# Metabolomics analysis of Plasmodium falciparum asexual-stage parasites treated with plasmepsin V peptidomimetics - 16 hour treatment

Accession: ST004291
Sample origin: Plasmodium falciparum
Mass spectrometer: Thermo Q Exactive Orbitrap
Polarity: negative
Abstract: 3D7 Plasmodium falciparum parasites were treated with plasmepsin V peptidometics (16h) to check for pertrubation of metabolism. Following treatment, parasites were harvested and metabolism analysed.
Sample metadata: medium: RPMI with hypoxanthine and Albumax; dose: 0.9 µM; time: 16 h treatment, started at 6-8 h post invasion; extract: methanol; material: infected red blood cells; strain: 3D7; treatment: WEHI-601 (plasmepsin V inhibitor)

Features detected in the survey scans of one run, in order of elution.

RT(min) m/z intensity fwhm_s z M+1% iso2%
0.64 727.781 6.3e4 14 - - -
0.64 898.711 5.4e4 16 - - -
0.66 599.833 7.2e4 10 - - -
0.67 1120.633 7.9e4 26 - - -
0.67 732.428 7.0e4 8 - - -
0.67 100.979 6.8e4 9 - - -
0.69 101.989 9.5e4 23 - - -
0.69 228.908 8.8e4 27 - - -
0.71 125.900 9.2e4 9 - - -
0.71 928.720 7.3e4 14 - - -
0.71 1071.976 5.8e4 14 - - -
0.71 1049.987 5.8e4 5 - - -
0.72 992.690 5.7e4 5 - - -
0.72 100.974 5.4e4 7 - - -
0.74 508.836 7.3e4 14 - - -
0.74 188.907 6.3e4 26 - - -
0.74 683.821 5.2e4 9 - - -
0.75 188.968 7.3e4 13 - - -
0.77 886.728 1.1e5 17 - - -
0.79 754.420 6.0e4 13 - - -
0.79 875.738 5.3e4 11 - - -
0.80 730.785 7.4e4 17 - - -
0.80 420.877 6.7e4 14 - - -
0.80 100.993 6.0e4 13 - - -
0.82 101.989 1.0e5 7 - - -
0.82 122.977 6.2e4 16 - - -
0.84 972.686 8.4e4 7 - - -
0.84 686.780 7.3e4 14 - - -
0.85 652.815 8.2e4 27 - - -
0.85 719.097 5.2e4 7 - - -
0.87 739.763 5.2e4 12 - - -
0.88 188.911 7.7e4 7 - - -
0.88 557.842 6.4e4 5 - - -
0.90 773.436 5.3e4 6 - - -
0.92 845.728 6.2e4 12 - - -
0.93 101.989 1.0e5 9 - - -
0.93 702.793 9.5e4 14 - - -
0.93 684.110 6.6e4 5 - - -
0.95 643.798 1.1e5 15 - - -
0.95 228.889 5.3e4 13 - - -
